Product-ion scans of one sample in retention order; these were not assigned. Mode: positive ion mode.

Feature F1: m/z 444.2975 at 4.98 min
97.0628:68
127.1123:102
177.1281:72
221.1948:78
233.1693:64
303.1719:83
353.2475:136
371.2642:128
372.2657:81
389.2634:116
390.2674:109
442.2391:89
442.3006:165
444.2958:1000

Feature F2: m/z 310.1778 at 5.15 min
133.1039:129
165.0681:161
165.0987:113
192.0799:278
193.0956:179
222.1316:106
245.2345:177
247.2521:113
252.1438:124
264.1727:583
265.2513:251
270.1487:102
279.1538:240
310.1796:1000

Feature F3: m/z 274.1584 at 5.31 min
85.0631:182
121.0999:130
162.1323:162
181.1250:134
191.1041:134
195.1195:182
215.1225:241
218.1329:229
224.1277:1000
233.1320:387
250.1385:146
255.1640:186
263.1555:213
272.1637:146

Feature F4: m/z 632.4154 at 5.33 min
181.1235:37
199.1480:35
355.2640:89
356.2740:34
373.2691:56
411.2237:90
429.2325:171
430.2319:44
447.2458:329
448.2497:97
465.2566:96
605.4003:104
605.8923:48
632.4154:1000

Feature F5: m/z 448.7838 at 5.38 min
336.1960:230
355.2608:379
411.2244:395
419.2633:257
419.7715:360
428.2685:640
428.7728:268
429.2340:375
429.2672:230
437.2748:732
438.2841:238
446.2806:1000
446.7795:533
447.2451:958

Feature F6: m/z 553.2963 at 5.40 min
144.0993:104
164.0384:103
229.8028:71
251.1532:73
355.2739:98
373.2715:97
393.2513:85
409.1965:79
452.2799:67
508.9920:65
527.2385:65
533.3000:67
551.3184:196
553.2957:1000

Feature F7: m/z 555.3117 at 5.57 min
85.0275:45
122.0261:44
130.0514:67
144.1022:59
161.1322:42
190.1671:44
333.2047:76
395.2336:59
397.2710:48
413.2373:111
431.2504:62
511.2039:141
529.2180:87
555.3128:1000

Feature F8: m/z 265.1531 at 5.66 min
147.1163:115
161.0773:94
169.0688:99
184.0942:135
193.0418:122
199.1511:164
206.1154:360
215.1217:460
223.1146:97
224.1259:1000
233.1332:453
242.1361:603
254.1482:847
263.1546:384

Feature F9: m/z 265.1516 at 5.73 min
170.0800:110
196.0961:90
206.1157:68
215.1197:138
215.2126:65
224.1246:548
225.1309:105
226.1239:78
233.1322:791
242.1366:1000
251.0941:93
251.1429:106
254.1453:167
263.1465:81

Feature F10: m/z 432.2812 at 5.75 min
85.0273:86
133.0998:101
149.1301:84
159.1165:87
173.1345:79
199.1481:84
287.2051:77
321.1760:86
359.2619:79
395.2942:148
413.3080:382
415.3230:382
430.3155:956
432.2809:1000

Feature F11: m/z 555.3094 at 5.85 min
85.0264:63
120.0797:124
131.0688:83
133.0686:64
166.0888:140
189.1623:62
437.3219:72
455.3163:1000
456.3206:250
457.3257:72
520.3387:153
538.3591:87
539.3669:87
555.3118:704

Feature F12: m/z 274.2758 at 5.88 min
121.1016:106
149.1380:122
171.1155:92
188.1214:89
195.0889:99
206.1113:86
225.1217:116
252.1142:106
253.1486:96
254.1112:89
262.1569:175
263.1429:89
269.1463:96
274.2782:1000

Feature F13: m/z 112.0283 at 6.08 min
84.0146:414
90.0157:115
90.9458:94
93.0197:217
97.0201:111
99.0171:135
112.0272:1000

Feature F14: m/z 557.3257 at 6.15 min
85.0275:83
135.1150:41
144.1033:45
215.1825:42
240.1792:32
335.2198:118
336.2246:32
371.1067:32
408.3044:41
429.2828:40
541.3509:47
555.3624:40
555.3903:34
557.3282:1000

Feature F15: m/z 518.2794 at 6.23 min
159.1164:88
199.1540:119
335.2301:96
353.2509:113
355.2680:121
371.2588:207
373.2766:227
389.2754:111
413.2396:386
431.2496:397
447.2574:108
449.2568:240
467.2679:297
495.2633:1000

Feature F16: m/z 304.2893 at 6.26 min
83.0868:583
95.0849:950
115.0594:500
121.0980:517
125.1327:500
132.1004:533
141.0865:717
149.0148:500
239.1385:567
268.2667:850
282.1490:817
284.2698:500
286.2733:1000
294.1779:500

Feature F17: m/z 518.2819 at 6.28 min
113.0603:271
197.1376:238
262.2513:498
356.2728:301
373.2775:509
413.2342:439
414.2384:286
431.2493:439
449.2597:610
467.2633:505
490.2905:253
495.2638:1000
496.2561:613
513.2659:257

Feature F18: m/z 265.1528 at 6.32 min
83.0854:714
133.1062:653
143.0499:673
175.1228:1000
183.0845:714
191.1047:673
193.0755:653
197.1294:653
229.1602:837
236.1479:918
243.1696:612
245.1379:979
253.1321:673
256.0565:673

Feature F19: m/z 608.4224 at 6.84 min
215.1796:99
357.2796:1000
358.2825:230
395.2268:150
413.2369:318
429.2351:100
431.2489:480
432.2543:143
447.2466:100
449.2586:588
450.2647:215
467.2673:184
599.9233:89
608.4229:885

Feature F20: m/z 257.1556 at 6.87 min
81.0668:123
83.0809:123
107.0842:109
109.1014:83
180.0941:98
216.1289:313
225.1345:558
233.1309:272
234.1404:1000
235.1389:91
237.1431:281
243.1462:344
246.1507:489
255.1540:113

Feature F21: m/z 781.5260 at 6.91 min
135.1186:41
149.1378:49
161.1308:41
175.1474:40
195.1354:57
243.2151:72
261.2246:99
307.2661:1000
308.2689:168
309.2741:68
339.2773:56
357.2777:507
358.2833:120
375.2898:96

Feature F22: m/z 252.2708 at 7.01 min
91.0521:108
121.0680:98
129.1251:98
135.1195:112
138.0587:78
149.0267:71
162.1023:84
175.9844:95
194.1107:105
211.1430:71
222.1104:84
223.1472:74
241.1368:81
252.2726:1000

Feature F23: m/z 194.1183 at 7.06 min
84.0802:95
123.0930:68
148.9906:92
164.9734:65
173.1038:118
194.1223:1000

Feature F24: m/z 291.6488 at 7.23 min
85.1022:660
104.1054:812
125.0017:1000
143.0585:717
151.1108:755
181.0227:773
184.0767:755
228.1337:566
232.0994:566
240.0959:604
251.2086:604
265.0818:585
270.1545:830
271.1449:604

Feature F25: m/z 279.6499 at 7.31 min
136.9313:559
154.9377:1000
163.0824:545
167.0244:416
167.0508:442
170.9164:416
176.9636:493
185.0848:545
213.9577:545
217.9784:701
228.9517:649
228.9841:428
245.2355:520
264.1114:442

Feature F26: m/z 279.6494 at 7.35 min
79.0505:518
81.0693:714
83.0878:661
107.0845:732
117.0700:571
130.9994:536
139.0327:1000
154.9463:750
176.0542:607
179.0823:679
237.1254:536
240.8065:536
268.1460:589
273.0067:536

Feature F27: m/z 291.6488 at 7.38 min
105.0690:415
125.0011:549
136.9302:329
138.9794:378
162.9462:390
184.0727:817
191.0412:329
211.0668:402
216.9792:1000
228.9765:512
240.1182:415
248.1331:500
255.1589:671
265.1125:354

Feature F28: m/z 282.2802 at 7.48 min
81.0677:133
95.0864:92
125.0978:68
135.1201:97
137.1237:57
178.1644:60
192.0457:57
242.1303:66
247.2456:72
259.7625:82
264.2833:111
266.2850:86
271.1349:64
282.2843:1000

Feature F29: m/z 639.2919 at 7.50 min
155.0107:125
229.0502:66
234.9815:73
247.0610:47
289.2244:34
300.2935:34
309.0092:52
313.2732:1000
314.2790:249
339.2942:34
401.0663:54
449.2753:68
621.2885:141
636.4775:35

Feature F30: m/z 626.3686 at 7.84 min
155.0123:290
220.0408:107
229.0468:121
234.9765:150
243.0299:147
286.0704:692
292.3021:366
471.3049:101
534.3148:363
542.3278:134
605.2931:112
623.2908:155
624.2969:167
626.3720:1000

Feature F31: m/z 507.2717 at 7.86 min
95.0841:56
104.1057:73
123.1203:47
161.0961:48
176.9967:53
184.0728:153
195.0020:65
313.2755:205
365.3074:49
445.2721:135
446.2632:57
504.3377:223
505.3450:123
507.2721:1000

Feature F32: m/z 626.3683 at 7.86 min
155.0099:352
211.0370:196
229.0477:126
234.9753:141
243.0223:118
286.0675:438
287.0805:136
292.3028:281
293.3072:141
309.0215:123
534.3202:137
605.2888:123
623.2921:229
626.3658:1000

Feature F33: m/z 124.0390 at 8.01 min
107.0614:52
124.0387:1000

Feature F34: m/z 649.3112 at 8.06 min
147.1195:102
155.0111:1000
211.0352:445
216.9650:91
229.0495:189
234.9755:253
309.0121:141
327.2852:99
495.2991:122
496.3062:151
557.2613:147
632.2963:104
646.4217:100
649.3113:991

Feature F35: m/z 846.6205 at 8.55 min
104.1065:100
146.9813:20
341.3061:51
487.2804:329
488.2834:77
546.3549:1000
547.3563:281
548.3591:59

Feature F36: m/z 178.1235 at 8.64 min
117.9322:76
119.0508:80
135.0775:98
178.1250:1000

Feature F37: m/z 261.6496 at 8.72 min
118.9111:544
130.9983:631
141.0226:631
167.0271:652
175.1459:631
196.0871:674
205.0933:587
217.0956:1000
220.1363:457
231.1263:478
249.0719:522
260.1242:587

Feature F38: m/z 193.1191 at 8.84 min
121.1026:367
123.9662:490
139.9630:673
149.0117:347
157.0825:408
167.0192:571
189.1365:1000

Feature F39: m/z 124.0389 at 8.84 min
123.0510:70
123.0892:40
123.9949:14
124.0399:1000
124.0873:404

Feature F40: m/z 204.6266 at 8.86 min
81.0691:219
107.0825:101
108.0903:135
131.0168:207
135.1105:105
148.9917:89
149.0135:583
157.1048:114
162.0427:97
190.0450:97
193.1202:1000
194.1093:114
202.0995:181
202.1190:152

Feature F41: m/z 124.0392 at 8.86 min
115.9449:32
124.0388:1000

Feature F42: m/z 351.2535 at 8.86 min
119.0849:38
184.0752:149
204.1343:37
209.1255:37
234.2888:37
257.1002:45
264.2777:54
311.1903:39
331.1610:39
343.7905:41
349.1343:52
349.2724:91
349.3630:43
351.2502:1000

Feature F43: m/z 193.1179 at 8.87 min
81.0698:257
125.0850:220
135.0460:1000
174.9848:138
177.1657:275
193.1158:321

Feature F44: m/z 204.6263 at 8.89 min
81.0658:176
131.0011:132
134.1056:127
139.1103:122
149.0107:190
150.0161:171
161.0881:127
162.1019:200
181.0203:181
193.1180:1000
194.1203:141
200.0688:132
201.1375:132
202.1208:146

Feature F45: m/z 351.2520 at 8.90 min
173.1261:74
177.0191:85
184.0736:134
209.0072:78
251.1713:74
264.2679:145
273.1959:65
287.2290:105
291.2678:76
296.1964:72
303.2248:72
349.1776:76
349.2328:96
351.2533:1000

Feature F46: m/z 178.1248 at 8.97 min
107.0521:73
119.0497:117
159.9661:88
178.1230:1000

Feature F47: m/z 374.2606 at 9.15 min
95.0850:113
131.0038:130
149.0132:112
165.1311:57
197.1200:102
223.0519:51
226.9949:53
243.1448:90
245.2277:52
263.2348:118
264.2426:79
319.1963:128
337.2072:414
374.2614:1000

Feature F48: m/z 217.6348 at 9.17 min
81.0692:161
95.0857:122
97.0982:54
131.0028:285
131.0913:52
139.1158:53
149.0131:605
149.0594:46
167.0235:223
183.1115:48
197.1205:1000
197.8009:46
198.1266:122
206.1257:759

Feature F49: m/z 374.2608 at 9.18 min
81.0682:76
95.0844:39
131.0014:69
149.0133:122
167.0226:91
197.1239:38
245.2287:48
263.2392:245
319.1969:85
337.2068:413
337.2818:57
338.2098:47
355.2224:78
374.2594:1000

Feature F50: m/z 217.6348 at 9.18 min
79.0521:89
81.0692:115
95.0844:114
107.0864:72
111.0784:59
131.0010:343
132.0059:61
149.0133:749
151.1526:62
167.0242:218
189.1613:67
197.1190:1000
198.0262:89
206.1265:989

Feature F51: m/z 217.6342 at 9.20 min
81.0694:103
100.9920:66
109.0991:78
112.9900:118
121.1007:51
123.1154:88
131.0010:366
149.0134:276
167.0204:220
193.1641:40
197.1217:1000
206.1264:693
207.1282:85
208.1238:59

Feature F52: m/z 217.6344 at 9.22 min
81.0692:182
91.0582:59
95.0855:62
97.0974:60
109.0991:87
113.0957:70
123.1207:62
131.0026:646
133.1003:59
149.0143:552
161.1352:127
167.0247:365
197.1218:1000
206.1233:586

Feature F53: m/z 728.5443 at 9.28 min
86.0947:36
184.0741:142
215.1415:33
337.2100:47
374.2628:145
374.7629:67
377.2682:1000
378.2712:199
542.4871:26
548.4058:25
548.9090:24
551.4034:109
551.9006:52
725.5533:47

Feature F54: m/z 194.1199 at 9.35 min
81.0664:55
107.0483:68
120.0792:95
135.0438:354
149.0136:114
157.0098:95
182.1315:146
194.1202:1000

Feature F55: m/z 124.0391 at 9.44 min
83.0580:34
124.0406:1000

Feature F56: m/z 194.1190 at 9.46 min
107.0345:78
135.0457:172
135.0890:80
136.0487:60
160.0719:66
172.9911:57
180.9294:112
187.1400:95
191.0122:101
194.1200:1000

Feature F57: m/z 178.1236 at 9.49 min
176.9806:53
177.1058:147
177.1255:147
178.0462:60
178.1253:1000

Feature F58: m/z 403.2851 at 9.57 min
81.0687:132
115.0652:148
118.0855:401
135.0351:128
172.9467:117
184.0733:175
205.1574:117
298.2545:343
372.7430:140
390.2724:121
395.2828:132
401.3008:198
401.3485:303
403.2852:1000

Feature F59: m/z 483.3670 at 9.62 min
104.1089:45
115.0377:65
197.0875:44
263.0576:28
313.2668:45
350.2622:28
372.2302:36
427.8051:34
445.3327:33
448.3485:37
481.2537:55
481.2964:58
481.3664:190
483.3711:1000

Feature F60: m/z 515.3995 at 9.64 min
142.0269:152
223.0509:113
231.1458:141
331.2186:177
350.2600:1000
350.7628:534
351.2582:88
473.3025:138
474.3049:64
475.3265:66
501.4011:86
512.2878:80
512.3294:82
513.3485:413

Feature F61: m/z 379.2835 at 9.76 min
81.9570:9
83.0834:8
101.0988:12
111.1221:10
149.0098:13
223.0494:20
357.2539:9
362.2406:8
364.3377:10
376.7751:111
377.2039:9
377.2729:57
377.3058:22
379.2835:1000

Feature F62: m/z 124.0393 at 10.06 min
123.0555:48
123.0901:106
124.0387:1000
124.0880:796

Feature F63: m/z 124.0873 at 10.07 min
121.9649:26
124.0867:1000

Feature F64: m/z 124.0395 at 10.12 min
123.0570:136
123.1011:34
123.9366:46
124.0401:1000
124.0867:726

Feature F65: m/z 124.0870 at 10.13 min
122.9614:39
123.0540:34
123.0908:169
124.0016:45
124.0382:1000
124.0870:683

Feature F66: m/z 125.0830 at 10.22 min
84.0439:117
111.0235:156
115.9647:274
125.0819:1000

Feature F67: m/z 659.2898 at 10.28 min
217.1211:35
339.2208:23
339.2925:183
340.2899:103
345.2110:25
346.1408:18
422.2795:19
655.4641:34
655.5209:30
656.5356:64
657.3859:23
657.4815:106
657.5403:136
659.2883:1000

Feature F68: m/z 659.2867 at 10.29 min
140.0722:21
339.2898:272
340.2937:134
341.2956:53
401.2592:18
641.4699:19
655.4278:23
655.5309:16
656.4625:36
656.4977:35
657.3774:19
657.4640:83
657.5408:96
659.2887:1000

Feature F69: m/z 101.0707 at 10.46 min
98.0080:170
101.0708:1000

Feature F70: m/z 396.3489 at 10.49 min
86.0947:489
97.1009:21
109.1179:38
121.0979:21
122.1006:21
132.1020:1000
133.1079:40
135.1135:23
264.2671:23
309.7664:25
321.8343:21
350.3405:81
378.3393:46
396.3516:663

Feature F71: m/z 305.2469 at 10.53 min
91.0530:42
100.0195:17
131.0758:39
133.0993:47
156.0916:35
205.2004:35
212.2398:32
232.1091:26
259.1311:33
302.3773:29
303.2348:47
305.2448:1000

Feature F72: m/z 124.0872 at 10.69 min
123.0138:44
123.0537:26
123.0923:60
124.0394:1000
124.0869:875

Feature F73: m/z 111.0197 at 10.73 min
87.0036:478
88.0035:275
97.0103:1000
98.0063:148
100.0097:148
100.9569:82
106.0155:626
106.9999:137
107.9080:121
109.0202:390
109.1268:176

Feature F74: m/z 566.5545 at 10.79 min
104.1055:252
125.0011:59
184.0739:161
270.2778:53
282.2833:210
283.2855:86
300.2920:382
301.2934:58
310.3171:83
410.7717:144
563.4261:59
564.3795:52
564.4418:108
566.5525:1000

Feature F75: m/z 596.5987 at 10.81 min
184.0732:69
235.1855:69
279.2383:71
282.2771:80
283.2774:86
300.2914:209
310.3066:117
328.3248:201
329.3252:171
557.4429:100
593.4279:140
594.4308:103
594.5005:98
596.5978:1000

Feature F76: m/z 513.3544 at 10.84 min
83.0874:65
128.1529:67
150.1313:88
178.0629:67
207.1126:71
246.1620:82
262.1546:67
280.2613:74
341.3002:67
476.3472:90
510.4540:183
511.3984:80
511.4502:139
513.3526:1000

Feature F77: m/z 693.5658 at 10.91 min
138.0567:26
185.0787:62
299.2825:31
313.2715:44
348.1301:34
551.4996:46
552.5045:36
564.6013:26
690.3307:24
690.4948:75
690.5544:33
691.5129:145
691.5779:45
693.5667:1000

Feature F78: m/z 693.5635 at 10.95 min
129.1024:31
184.0795:60
185.0776:41
286.7091:34
299.2587:32
353.2690:31
413.1930:32
551.5085:49
651.4092:45
690.4954:73
690.5578:39
691.4742:75
691.5191:53
693.5652:1000

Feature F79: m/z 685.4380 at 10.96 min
141.1293:31
184.0771:62
308.9168:35
313.2785:39
375.3954:34
487.4155:33
549.4081:41
664.4725:37
682.5237:32
683.4249:42
683.4955:32
683.5537:37
683.5867:40
685.4373:1000

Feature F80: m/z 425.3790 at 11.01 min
109.1013:187
119.0851:145
151.1135:148
157.1054:129
167.1237:125
173.1342:129
184.0766:187
257.2383:125
285.2513:141
379.3046:113
383.2509:109
407.3701:190
408.3752:148
425.3797:1000

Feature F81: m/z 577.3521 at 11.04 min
252.2759:73
265.2073:53
277.2131:49
279.2322:53
300.1729:46
334.2393:82
352.2529:73
375.3286:63
391.3559:51
557.4507:112
558.4526:46
575.3756:55
575.4692:160
577.3516:1000

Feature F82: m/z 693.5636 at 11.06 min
184.0751:94
231.1804:32
279.2514:48
355.2052:40
355.2610:52
372.3062:36
373.2643:36
535.0267:30
551.5018:85
552.4980:32
690.5400:57
690.6150:36
691.5120:86
693.5659:1000

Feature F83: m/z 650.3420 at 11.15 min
184.0782:128
186.0772:180
204.0877:122
264.2688:1000
265.2744:357
266.2747:60
278.9986:65
315.0024:67
366.1415:121
630.6166:419
631.6232:238
632.6285:80
648.5770:86
650.3398:303

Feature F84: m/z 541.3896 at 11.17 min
156.1543:41
282.2823:187
283.2892:108
295.1837:41
300.2951:260
301.3028:61
319.2329:42
400.7844:45
401.8234:42
505.4239:44
538.4222:65
539.3756:234
539.5134:47
541.3875:1000

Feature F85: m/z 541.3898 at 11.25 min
219.0983:22
262.1601:36
264.2706:26
265.2533:23
271.2859:31
282.2811:103
290.1847:38
300.2927:114
503.4064:26
520.5343:25
524.4010:33
525.3902:30
539.3743:60
541.3871:1000

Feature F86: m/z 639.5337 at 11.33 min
263.1620:27
279.2333:45
293.2198:44
315.2361:33
332.2675:23
402.2758:25
618.5493:25
620.4905:25
635.5020:31
636.4338:32
636.5107:108
637.4448:63
637.5096:148
639.5311:1000

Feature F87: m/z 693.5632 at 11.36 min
282.2795:104
300.2931:80
307.2606:24
353.2693:38
355.2674:57
551.5009:87
552.5026:71
554.5162:446
555.5197:166
556.5255:48
690.5744:42
691.4545:36
691.5145:71
693.5656:1000

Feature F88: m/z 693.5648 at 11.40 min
282.2790:49
283.2630:28
300.2935:41
353.2689:31
355.2708:31
534.3388:33
551.4635:48
551.4980:103
552.5070:53
554.5153:163
555.5194:59
690.5594:31
691.5062:86
693.5659:1000

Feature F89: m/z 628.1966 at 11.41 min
223.0639:569
225.0462:267
283.0331:140
285.0136:282
297.0836:160
299.0652:267
355.0706:741
356.0717:266
357.0678:117
359.0257:154
371.1026:1000
372.1028:202
373.1009:178
445.1253:254

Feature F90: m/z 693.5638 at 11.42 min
118.0828:46
282.2802:37
300.2912:46
313.2739:32
355.2529:32
551.5060:88
552.5026:42
554.5165:169
555.5222:49
557.4684:24
690.5195:26
691.5587:58
691.7899:30
693.5649:1000

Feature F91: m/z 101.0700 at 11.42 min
79.9962:45
97.9829:141
101.0698:1000

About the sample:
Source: Mus musculus
MS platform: maXis
Preparation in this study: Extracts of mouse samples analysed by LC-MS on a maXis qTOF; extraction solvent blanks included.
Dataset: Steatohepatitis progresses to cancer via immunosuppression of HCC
